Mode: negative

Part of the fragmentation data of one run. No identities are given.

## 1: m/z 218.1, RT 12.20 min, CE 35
88.0 21
146.1 4
160.9 100
173.0 4
175.0 4

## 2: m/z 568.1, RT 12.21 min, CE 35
207.1 28
218.1 20
304.0 14
347.8 100
348.9 5
478.0 5
498.7 12
500.7 17
521.1 32
522.1 31
523.2 11
524.4 6
549.1 13
549.9 5

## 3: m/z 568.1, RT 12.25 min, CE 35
207.0 13
218.2 13
304.1 20
347.8 100
348.8 5
476.1 5
483.0 4
484.1 4
498.8 11
499.7 8
500.8 12
520.7 8
521.8 28
522.9 10

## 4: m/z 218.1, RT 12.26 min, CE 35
87.9 17
146.1 2
160.9 100
172.9 2
174.9 4

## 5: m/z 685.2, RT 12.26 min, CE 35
444.0 14
478.9 17
480.2 23
539.0 93
540.0 19
548.9 13
606.9 23
616.8 17
624.9 56
637.5 40
638.6 65
639.8 41
666.9 100
667.7 50

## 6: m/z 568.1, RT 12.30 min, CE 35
207.0 21
304.0 17
347.9 100
349.0 6
484.8 11
498.8 9
500.7 12
508.8 7
510.7 12
520.7 23
521.8 32
522.8 17
523.9 13
524.7 7

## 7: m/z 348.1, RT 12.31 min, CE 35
206.9 100
208.0 12
209.0 3
270.2 2
281.0 2
290.8 45
291.9 5
292.9 11
301.9 6
302.9 3
304.0 99
305.0 24
306.0 4

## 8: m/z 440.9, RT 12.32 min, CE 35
218.1 25
219.0 100
220.2 12
221.0 91
287.0 59
288.9 29
356.8 13
371.9 8
372.8 64
393.4 15
394.7 23
395.9 22
396.7 31
404.2 7

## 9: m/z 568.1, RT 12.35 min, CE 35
207.1 15
304.1 19
323.0 7
344.9 8
347.9 100
348.8 9
416.6 9
484.4 8
500.9 10
520.3 10
520.9 25
521.7 38
522.7 20
549.0 13

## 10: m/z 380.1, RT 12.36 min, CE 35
242.8 9
265.1 41
266.0 7
302.1 100
303.2 12
310.7 11
320.9 13
322.8 7
332.9 7
334.9 32
336.0 8
336.8 11
360.8 8
363.0 8

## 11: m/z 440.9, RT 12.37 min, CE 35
160.9 13
162.9 16
218.9 100
219.9 21
220.9 92
241.1 13
286.9 51
288.9 38
371.9 13
372.7 57
373.8 20
394.9 29
395.7 20
396.7 27

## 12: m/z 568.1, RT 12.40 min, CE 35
207.0 13
304.1 15
345.0 6
347.9 100
348.9 6
432.6 5
482.7 13
483.8 9
498.8 11
499.8 9
500.7 18
520.8 10
521.9 35
522.8 13

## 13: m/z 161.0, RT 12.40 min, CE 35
73.1 7
82.9 8
84.9 8
89.0 18
96.9 7
98.9 9
101.0 31
113.0 72
115.0 9
115.9 12
125.0 44
131.0 56
142.9 68
160.9 100

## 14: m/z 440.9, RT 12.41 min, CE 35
161.0 17
218.8 100
219.9 25
220.9 96
286.9 58
289.0 40
356.6 23
372.8 80
373.9 18
394.0 19
394.8 43
395.9 15
396.8 36
421.0 17

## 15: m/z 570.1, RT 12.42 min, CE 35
207.2 23
304.1 15
347.8 100
348.8 35
416.8 14
500.8 43
501.8 10
502.8 29
511.0 11
522.8 15
523.7 91
524.8 17
526.5 10
550.2 12

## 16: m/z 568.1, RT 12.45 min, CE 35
207.0 39
218.8 6
304.0 11
347.8 100
349.0 6
498.5 8
500.7 15
508.9 7
510.8 11
520.8 14
521.7 23
522.6 25
549.4 5
550.4 7

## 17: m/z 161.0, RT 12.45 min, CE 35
70.9 6
89.0 20
97.0 11
101.0 22
113.0 48
114.9 5
116.8 16
124.9 47
126.1 5
127.2 5
130.1 5
131.0 43
143.0 40
161.0 100

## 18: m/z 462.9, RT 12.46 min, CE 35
219.0 11
220.9 8
286.8 12
378.9 10
394.9 5
403.1 10
404.0 20
404.8 100
405.8 12
415.3 7
416.2 13
417.1 9
417.9 9
418.7 8

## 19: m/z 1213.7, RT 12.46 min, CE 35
598.0 76
633.4 32
669.2 46
990.8 43
992.7 36
1012.1 31
1085.2 39
1094.6 38
1098.3 83
1120.3 48
1164.6 100
1167.6 65
1190.9 37
1194.2 43

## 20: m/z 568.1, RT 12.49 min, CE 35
207.1 19
304.2 18
347.8 100
415.9 6
479.1 4
484.8 5
498.7 5
499.7 4
500.6 14
508.9 5
510.9 4
520.7 13
521.7 20
522.6 18

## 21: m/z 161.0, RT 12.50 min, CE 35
70.9 10
89.0 44
96.8 21
101.0 34
103.7 8
113.0 100
116.8 26
120.9 9
124.9 88
129.0 7
131.0 71
132.9 26
143.0 54
160.9 88

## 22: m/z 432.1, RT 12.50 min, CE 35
158.9 18
207.0 22
272.1 13
304.0 52
306.0 100
307.1 16
347.9 63
348.9 26
363.8 13
364.9 29
384.8 22
386.7 41
387.9 12
414.0 13

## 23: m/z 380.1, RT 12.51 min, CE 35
242.8 8
265.0 56
266.2 10
301.4 6
302.1 100
303.2 27
320.9 8
322.9 12
332.8 7
334.1 6
334.9 51
335.9 8
336.8 17
361.1 10

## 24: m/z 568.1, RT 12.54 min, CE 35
207.1 14
304.1 18
347.9 100
416.0 7
484.4 6
499.2 7
500.7 15
509.1 6
510.8 5
520.8 11
521.7 16
522.6 8
523.4 5
551.0 4

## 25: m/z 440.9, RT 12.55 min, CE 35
160.9 13
218.9 100
220.2 17
220.9 63
241.0 12
286.9 52
289.0 30
356.6 12
372.8 75
394.7 25
395.9 15
396.9 14
397.8 16
421.7 9

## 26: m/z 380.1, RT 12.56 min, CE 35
219.0 6
242.8 6
265.1 44
266.1 8
302.0 100
303.1 15
306.9 6
310.8 7
320.9 7
323.0 12
332.8 8
334.2 8
334.8 27
336.8 15

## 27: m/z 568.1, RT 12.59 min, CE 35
207.0 21
304.2 14
347.8 100
348.7 4
377.8 4
416.8 6
476.5 4
483.9 4
499.7 4
500.8 11
520.6 9
521.8 20
522.8 19
524.3 5

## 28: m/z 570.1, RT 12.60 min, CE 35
207.0 16
304.0 13
347.9 100
348.9 23
350.0 11
372.3 6
416.8 11
500.7 18
502.9 24
510.8 6
522.5 12
523.7 42
524.8 31
553.2 7

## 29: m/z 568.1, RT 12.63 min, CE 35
207.0 26
304.1 15
347.8 100
348.9 11
416.4 6
483.7 7
484.7 5
498.7 6
500.8 17
520.5 15
521.8 27
522.7 8
524.6 10
550.9 5

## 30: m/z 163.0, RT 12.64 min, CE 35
78.9 5
88.9 8
101.0 4
114.0 5
115.1 4
118.9 27
124.9 31
126.9 22
127.8 8
131.9 9
134.1 6
145.0 4
147.1 24
162.9 100

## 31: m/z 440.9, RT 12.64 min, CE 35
218.9 100
220.0 21
220.9 79
241.1 17
286.9 38
288.9 34
356.8 12
371.0 13
372.7 79
373.6 21
394.7 33
395.9 18
396.6 32
397.8 10

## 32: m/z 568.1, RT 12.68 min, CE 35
207.0 17
304.1 17
305.1 4
322.7 5
347.8 100
433.9 4
483.9 5
484.7 6
498.8 13
500.5 24
510.9 5
520.8 12
521.8 24
522.7 23

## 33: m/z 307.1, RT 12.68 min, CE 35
127.0 18
127.9 3
135.0 100
136.0 6
161.0 5
171.1 34
221.0 3
222.0 6
223.0 6
261.0 9
262.1 5
263.1 6
288.2 3
289.0 11

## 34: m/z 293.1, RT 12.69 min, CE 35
88.8 38
101.0 48
113.0 100
118.9 62
131.0 74
143.0 28
163.0 38
218.9 28
223.9 15
224.9 14
246.9 16
248.9 24
275.0 75
276.1 14

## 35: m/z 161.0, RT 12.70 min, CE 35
70.8 10
87.0 6
97.0 16
100.9 19
112.9 82
114.1 7
116.3 32
117.0 18
125.0 74
126.0 7
130.1 9
131.1 61
143.1 65
161.0 100

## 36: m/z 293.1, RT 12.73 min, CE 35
89.0 41
101.0 45
113.0 88
118.9 55
131.0 85
143.0 24
163.0 19
179.1 9
218.9 10
223.8 10
247.0 11
247.9 14
248.9 14
275.1 100

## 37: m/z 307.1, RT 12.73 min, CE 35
126.9 21
128.0 6
135.1 100
136.1 10
161.0 7
171.1 47
221.1 5
222.8 9
238.8 5
246.2 5
261.8 4
262.7 7
289.1 15
290.1 4

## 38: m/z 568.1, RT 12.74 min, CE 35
207.0 18
218.9 8
304.0 19
347.9 100
348.8 15
482.8 6
484.6 9
499.9 6
500.8 12
508.9 7
520.7 9
521.7 15
522.8 21
550.0 7

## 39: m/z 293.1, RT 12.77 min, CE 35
88.9 49
101.0 57
112.9 91
119.0 50
130.9 91
142.9 22
149.0 8
161.0 6
162.9 14
219.0 12
225.0 7
248.8 7
275.1 100
276.1 13

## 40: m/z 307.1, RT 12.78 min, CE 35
127.1 26
135.0 100
136.0 10
161.0 12
171.1 39
210.8 5
220.7 7
222.8 12
239.0 5
260.1 4
261.8 6
263.0 6
271.0 5
289.0 18

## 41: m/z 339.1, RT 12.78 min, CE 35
219.0 4
220.8 4
233.0 3
244.9 5
252.9 4
270.9 4
280.7 46
282.8 29
291.4 5
293.0 100
293.9 8
294.8 16
295.9 12
321.0 9

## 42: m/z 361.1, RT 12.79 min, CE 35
293.0 5
302.9 2
304.8 3
315.0 100
316.0 13

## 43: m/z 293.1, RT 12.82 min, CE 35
88.8 27
101.0 45
112.9 76
119.0 54
131.0 85
132.1 6
143.0 15
160.9 4
162.9 10
219.0 7
223.8 5
247.0 5
275.0 100
276.1 8

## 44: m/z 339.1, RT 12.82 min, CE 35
137.8 4
218.8 7
221.1 3
230.9 3
232.8 3
244.9 5
270.9 15
280.9 35
282.8 18
293.0 100
294.2 6
294.9 13
296.0 11
320.9 3

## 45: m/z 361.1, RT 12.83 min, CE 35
293.1 7
304.8 3
315.1 100
316.1 13
316.8 2

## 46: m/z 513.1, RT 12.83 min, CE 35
218.9 10
238.9 5
254.0 2
272.0 4
293.0 100
294.1 5
361.0 4
383.1 2
429.0 4
445.9 3
465.4 2
466.1 5
466.9 10
468.0 4

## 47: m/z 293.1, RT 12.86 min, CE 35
88.8 39
101.0 58
113.0 79
118.9 51
131.0 100
132.1 5
143.1 11
149.0 10
162.9 11
219.0 7
246.8 11
249.0 5
275.1 94
276.1 17

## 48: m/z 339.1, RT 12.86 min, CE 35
218.9 11
233.1 5
244.8 11
250.0 5
270.0 5
270.7 5
280.8 53
282.8 17
292.0 4
293.0 100
293.8 6
294.8 15
295.9 17
310.9 5

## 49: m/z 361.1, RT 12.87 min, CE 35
293.1 6
315.0 100
316.0 13

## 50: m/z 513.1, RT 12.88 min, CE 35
218.8 7
272.0 5
293.1 100
294.0 4
360.9 3
376.9 2
444.0 6
444.8 6
446.0 3
465.8 7
466.9 12
467.8 8
468.6 3
493.8 6

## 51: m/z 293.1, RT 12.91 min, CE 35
89.0 28
101.0 52
112.9 70
119.0 47
131.0 68
142.9 18
156.9 9
161.0 8
162.8 14
218.9 14
246.8 12
248.1 11
275.1 100
276.0 8

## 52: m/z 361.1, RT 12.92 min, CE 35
292.4 3
293.1 7
302.8 3
304.9 5
314.2 3
315.1 100
316.1 14
316.9 2
342.9 2

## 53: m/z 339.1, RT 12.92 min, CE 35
203.0 13
219.0 10
240.9 11
242.7 12
269.9 8
270.8 8
280.9 100
282.8 37
293.0 70
294.0 14
294.9 19
295.9 25
296.8 8
320.2 12

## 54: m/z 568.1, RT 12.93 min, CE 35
207.1 22
304.1 24
347.8 100
476.8 8
482.9 6
498.7 9
500.6 15
510.7 7
519.9 6
520.9 12
521.6 34
522.6 11
523.7 12
550.6 5

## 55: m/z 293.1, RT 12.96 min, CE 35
88.9 29
101.0 43
113.0 100
119.0 36
131.0 80
156.9 13
160.8 13
162.2 12
163.0 22
218.9 23
224.0 23
225.0 14
246.7 18
275.1 73

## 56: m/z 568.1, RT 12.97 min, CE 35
207.1 25
304.2 14
347.8 100
348.8 4
484.4 6
498.6 10
499.6 5
500.8 17
508.7 7
510.7 9
520.8 9
521.6 24
522.7 10
524.6 7

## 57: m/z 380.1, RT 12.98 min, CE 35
242.9 5
265.0 39
265.9 9
302.0 100
303.1 22
310.7 6
320.9 5
322.8 8
332.9 5
334.6 32
335.8 6
336.8 9
360.8 6
363.1 5

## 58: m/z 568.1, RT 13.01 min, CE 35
207.0 21
218.8 4
304.1 17
347.7 100
348.9 4
432.6 3
482.9 4
484.8 4
499.0 9
500.8 11
520.7 13
521.8 17
522.8 12
549.9 5

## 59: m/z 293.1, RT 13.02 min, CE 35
100.9 31
113.0 79
118.9 49
131.0 78
157.0 34
160.9 30
163.0 48
164.9 28
218.9 63
223.8 38
225.1 28
247.8 41
248.8 60
275.1 100

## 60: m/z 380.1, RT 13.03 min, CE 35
242.9 6
265.1 29
266.1 8
302.1 100
303.0 18
310.7 5
321.0 4
322.8 11
333.0 8
334.9 24
336.1 4
336.9 6
361.0 7
362.9 8
